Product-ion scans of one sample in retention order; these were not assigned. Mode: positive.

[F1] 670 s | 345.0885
strong (>30%): 284.068 312.062 330.072
medium (5-30%): 285.072 313.065 331.077
weak (<5%): 315.050

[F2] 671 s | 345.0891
strong (>30%): 284.068 312.062 330.073
medium (5-30%): 285.073 313.067 331.076
weak (<5%): 315.048 329.066

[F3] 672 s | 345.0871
strong (>30%): 284.067 312.063 330.073
medium (5-30%): 285.072 313.066 331.078
weak (<5%): 315.047

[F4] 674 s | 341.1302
strong (>30%): 69.033 231.069 245.081 257.081
medium (5-30%): 69.068 81.069 83.013 97.066 173.061 213.096 217.087 227.077 227.106 228.069 228.105 231.171 232.074 243.062 244.073 246.080 255.102 258.077 259.169 305.116 323.139 323.211 330.071
weak (<5%): 200.078

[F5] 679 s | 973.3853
strong (>30%): 493.225 494.224 511.238 512.233 657.285
medium (5-30%): 245.083 485.256 485.332 486.261 495.241 513.241 603.272 619.212 647.268 655.277 658.276 658.436 659.312 673.295 674.288
weak (<5%): 637.321

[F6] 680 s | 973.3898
strong (>30%): 493.221 494.229 511.233 512.231 657.285
medium (5-30%): 163.041 309.113 325.092 513.218 513.267 622.294 647.289 655.286 658.285 658.374 673.278 674.274 819.328
weak (<5%): 475.193 485.261 495.223 501.287 603.250 631.302 655.455 674.412 966.501

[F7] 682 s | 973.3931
strong (>30%): 493.222 494.228 511.232 512.231 657.283
medium (5-30%): 106.072 163.041 233.100 325.095 467.237 485.259 486.236 495.229 513.245 603.239 621.294 647.329 648.261 648.335 655.298 656.245 658.298 666.363 673.280 673.598 674.268 675.485 809.352

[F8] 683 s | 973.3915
strong (>30%): 485.252 493.222 511.232 657.287
medium (5-30%): 163.037 275.113 309.092 325.091 471.133 486.263 487.329 493.388 494.219 494.279 503.246 512.237 513.244 631.390 647.286 647.367 655.274 658.287 659.315 673.287 673.384 809.329

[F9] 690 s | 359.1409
strong (>30%): 255.065 341.141
medium (5-30%): 71.050 227.066 231.063 243.064 244.069 245.074 253.082 255.146 256.069 269.083 271.093 272.107 285.073 313.146 323.125 324.132 342.142 343.128
weak (<5%): 81.067 211.117 213.103 218.091 299.125 314.199 319.653

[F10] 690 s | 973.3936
strong (>30%): 485.252 486.253
medium (5-30%): 163.039 325.092 631.310
weak (<5%): 309.098 326.092 467.228 471.141 487.251 503.265 632.320 647.275 648.301 809.333

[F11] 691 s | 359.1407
strong (>30%): 255.067 341.139
medium (5-30%): 71.049 81.069 83.012 231.065 244.089 245.070 253.088 256.065 257.092 269.077 271.094 283.099 295.133 299.124 313.140 323.129 342.139 343.145
weak (<5%): 207.087 239.107 243.064 254.091 272.071 283.202 301.110 324.128

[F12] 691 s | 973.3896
strong (>30%): 325.092 485.254
medium (5-30%): 163.040 326.097 486.255 631.320 647.287
weak (<5%): 309.095 471.140 487.252 503.259 632.316

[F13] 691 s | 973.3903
strong (>30%): 325.091 485.254
medium (5-30%): 163.037 309.096 486.256 487.258 631.305 632.314
weak (<5%): 326.091 471.143 503.269 647.289

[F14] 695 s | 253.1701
strong (>30%): 105.071 147.120 149.133
medium (5-30%): 69.069 81.070 91.053 93.072 95.085 107.087 108.088 109.102 119.086 121.103 131.084 133.102 135.118 145.100 148.114 150.139 151.110 157.096 159.117 161.094 161.132 189.165 205.155 207.166 217.159

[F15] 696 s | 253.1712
strong (>30%): 93.069 107.085 147.116 149.133 189.165
medium (5-30%): 69.068 81.067 91.057 95.087 105.072 109.100 119.086 121.100 131.084 133.102 135.111 145.102 148.119 150.138 159.117 160.118 161.128 173.134 175.145 207.174 217.162
weak (<5%): 157.101 190.171

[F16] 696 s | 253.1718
strong (>30%): 93.070 149.132
medium (5-30%): 81.070 91.053 95.084 105.069 107.085 119.084 121.101 131.087 133.102 135.116 145.102 147.116 148.120 150.135 151.112 159.116 189.164 199.147 217.161
weak (<5%): 69.071 79.053 109.100 157.102 161.130 190.168 207.175

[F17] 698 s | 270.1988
strong (>30%): 147.117 149.132 189.166 207.176
medium (5-30%): 93.071 95.086 105.069 107.085 119.088 131.084 133.103 137.130 150.136 151.111 157.104 159.117 175.147 190.166 199.145 217.160 235.168 253.177
weak (<5%): 71.047 81.068 145.098 148.125 161.096 177.126

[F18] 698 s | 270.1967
strong (>30%): 147.117 149.132 189.163
medium (5-30%): 81.072 93.070 95.087 105.070 107.085 119.084 131.083 133.100 148.117 150.138 151.113 157.107 159.117 173.133 175.158 190.167 199.159 207.173 208.180 217.089 217.156 235.166 253.185
weak (<5%): 176.148 189.094

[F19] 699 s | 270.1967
strong (>30%): 133.102 147.116 149.133 189.163
medium (5-30%): 71.048 81.069 93.070 105.071 107.085 119.086 121.101 131.085 148.122 150.138 151.112 157.100 159.115 161.094 173.129 175.107 175.149 190.169 199.149 207.175 208.187 217.157 235.169 253.179

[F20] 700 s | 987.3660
strong (>30%): 325.093 499.233 500.244 517.238
medium (5-30%): 163.046 326.101 481.218 501.228 518.239 633.578 663.339 823.343
weak (<5%): 463.218 656.783 681.417

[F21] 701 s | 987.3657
strong (>30%): 325.092 499.234 500.239 517.237
medium (5-30%): 163.037 326.096 369.102 464.302 471.172 481.225 501.304 518.255 661.257 841.378
weak (<5%): 309.096 435.215 643.290

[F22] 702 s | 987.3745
strong (>30%): 325.090 499.231 500.230 517.242
medium (5-30%): 163.039 309.089 369.089 481.219 482.251 499.372 501.253 518.257 518.360 638.352 679.297 852.688

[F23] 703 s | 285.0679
strong (>30%): 79.053 107.085 133.067 133.115 145.099 167.029 185.097 227.178 269.214 270.054
medium (5-30%): 131.083 173.092 186.165 239.141 242.062 268.227 271.046

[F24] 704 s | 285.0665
strong (>30%): 242.055 270.054
medium (5-30%): 70.076 79.052 81.068 113.097 135.115 175.109 185.090 186.094 187.156 199.109 201.127 207.142 211.119 227.143 227.187 239.154 241.156 271.059

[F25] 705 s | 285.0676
strong (>30%): 71.048 173.092 175.112 185.096 227.140 242.056 243.180 270.058
medium (5-30%): 93.068 105.072 107.083 133.082 153.018 161.132 172.087 185.152 199.140 211.108 213.126 223.123 241.160 267.179

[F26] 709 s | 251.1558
strong (>30%): 147.116 149.132 175.112
medium (5-30%): 71.046 81.072 93.074 105.069 106.069 107.086 109.059 117.066 119.084 123.079 133.094 143.087 145.110 148.119 151.109 156.087 157.104 159.113 173.096 173.133 187.144 189.162 197.137 205.158 233.156

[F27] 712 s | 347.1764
strong (>30%): 69.069 173.057 219.065
medium (5-30%): 81.063 95.096 107.088 111.114 117.066 119.087 121.104 145.062 146.090 161.092 174.068 175.072 179.154 201.056 205.077 215.099 220.069 227.152 237.072 237.153 239.098 267.183 269.128 283.166 312.192

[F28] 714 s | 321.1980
strong (>30%): 179.075 193.087
medium (5-30%): 69.069 70.070 81.072 107.084 119.090 135.112 139.040 145.066 153.053 167.073 175.070 177.088 179.114 189.161 191.071 194.084 199.131 207.098 215.113 215.174 219.104 221.131 233.115 247.132 248.142 261.177

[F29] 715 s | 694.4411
strong (>30%): 339.216 356.239
medium (5-30%): 321.214 340.221 341.223 357.242
weak (<5%): 149.142

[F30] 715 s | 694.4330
strong (>30%): 339.213
medium (5-30%): 321.211 340.222 356.240 357.238
weak (<5%): 143.086 303.212 351.258 358.248 436.025

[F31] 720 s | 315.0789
strong (>30%): 300.061
medium (5-30%): 161.095 301.063
weak (<5%): 159.083 168.007 231.116 240.105

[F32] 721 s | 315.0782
strong (>30%): 300.062
medium (5-30%): 168.010 301.063

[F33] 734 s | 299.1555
strong (>30%): 159.080 160.088 188.083 241.121 259.130
medium (5-30%): 71.051 111.081 145.064 146.071 157.063 161.095 171.081 173.099 183.082 185.092 187.073 189.088 192.078 198.102 199.108 200.114 201.090 211.110 213.125 215.142 216.143 217.083 242.124

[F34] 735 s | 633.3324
strong (>30%): 299.163
medium (5-30%): 255.175 259.129 300.165 317.174 318.180

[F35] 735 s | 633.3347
strong (>30%): 299.164
medium (5-30%): 255.174 259.133 300.167 317.172
weak (<5%): 318.181

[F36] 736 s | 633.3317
strong (>30%): 299.163
medium (5-30%): 255.174 259.133 300.169 317.174 318.176
weak (<5%): 213.127

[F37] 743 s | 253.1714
strong (>30%): 93.069 149.132
medium (5-30%): 81.070 91.054 95.083 105.067 107.086 109.103 111.083 119.086 121.100 131.084 133.100 147.120 150.134 151.110 159.120 160.117 173.134 175.147 177.124 189.164 190.167 199.169 217.151
weak (<5%): 69.069 112.115

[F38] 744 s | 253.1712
strong (>30%): 107.084 149.132 189.163
medium (5-30%): 79.054 81.069 91.053 93.073 95.088 105.070 119.084 121.102 131.085 133.101 147.117 150.137 151.111 157.103 159.117 173.133 175.145 190.166 217.158
weak (<5%): 69.069 123.081 145.110 161.130 207.169 235.168

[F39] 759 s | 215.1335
strong (>30%): 131.086 145.102 159.081 173.095
medium (5-30%): 91.054 105.067 116.062 117.068 119.049 129.074 130.075 141.067 143.087 144.058 144.090 145.066 147.080 155.087 157.066 158.072 160.085 171.078 172.090 174.099 182.108 186.105 187.112 197.134

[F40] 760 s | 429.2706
strong (>30%): 215.140 227.141
medium (5-30%): 211.109 213.132 216.146 229.161

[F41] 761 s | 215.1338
strong (>30%): 131.085 145.101 159.080 173.096
medium (5-30%): 91.054 105.070 115.055 116.063 117.069 119.048 129.069 130.076 141.071 143.086 144.057 147.080 155.086 157.064 157.098 158.072 160.085 171.079 172.089 174.099 186.108 187.113 197.133
weak (<5%): 132.088

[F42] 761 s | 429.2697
strong (>30%): 215.144 227.147
medium (5-30%): 97.114 157.110 171.111 213.126 216.140 228.151 373.220
weak (<5%): 145.116 185.094 201.124 214.125 229.157

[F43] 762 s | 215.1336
strong (>30%): 131.086 145.101 159.081 173.096
medium (5-30%): 91.055 105.070 116.062 117.070 119.048 129.069 130.077 141.069 143.085 144.057 145.066 147.080 155.085 157.066 158.072 160.084 171.080 172.088 174.100 186.103 187.111 197.133
weak (<5%): 115.055 144.092

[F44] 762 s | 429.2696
strong (>30%): 215.142 227.144
medium (5-30%): 173.095 185.101 213.126 216.145 228.145
weak (<5%): 159.086 171.086 214.145 228.198 229.164 347.183 411.276

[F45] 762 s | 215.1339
strong (>30%): 131.086 159.080 173.096
medium (5-30%): 91.054 105.069 116.061 117.071 119.049 129.069 130.077 141.069 143.084 144.056 145.064 145.101 155.085 157.065 158.072 160.085 172.088 174.098 186.105 187.111 197.132
weak (<5%): 144.089 147.082 171.080 182.110

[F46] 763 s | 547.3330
strong (>30%): 215.143 511.315 512.328 529.333 530.331
medium (5-30%): 161.095 199.111 213.133 216.151 255.160 309.183 327.193 455.253 513.322 531.342
weak (<5%): 189.093 203.142 205.087 239.156 253.156 259.166 283.179 401.240 469.281 493.295 494.305

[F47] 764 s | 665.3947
strong (>30%): 191.071 205.086 259.132 315.195
medium (5-30%): 203.069 206.087 215.143 219.102 231.099 245.115 260.136 316.198
weak (<5%): 109.101 247.130 271.210 297.185 611.376

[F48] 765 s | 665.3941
strong (>30%): 191.070 205.086 259.133 315.196
medium (5-30%): 203.070 206.088 215.143 219.102 231.099 245.119 260.136 297.185 316.200
weak (<5%): 192.075 217.085 317.202 593.361 611.372

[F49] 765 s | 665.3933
strong (>30%): 191.069 205.086 259.132 315.194
medium (5-30%): 203.072 206.089 219.101 231.100 245.117 260.137 297.184 316.197
weak (<5%): 109.102 192.075 215.144 220.105 271.207 593.355 611.371

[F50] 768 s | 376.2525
strong (>30%): 376.256
medium (5-30%): 209.127 292.202 293.186 302.185
weak (<5%): 294.183 303.196

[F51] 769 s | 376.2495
strong (>30%): 292.202 293.187 302.186
medium (5-30%): 209.132 210.125 218.125 219.114 294.192 303.185 316.193 329.214 358.246

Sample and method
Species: Eremophila subfloccosa
Acquired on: micrOTOF-Q II
Sample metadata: phylogenetic clade: h14; setting: widespread; material: leaf extract
Data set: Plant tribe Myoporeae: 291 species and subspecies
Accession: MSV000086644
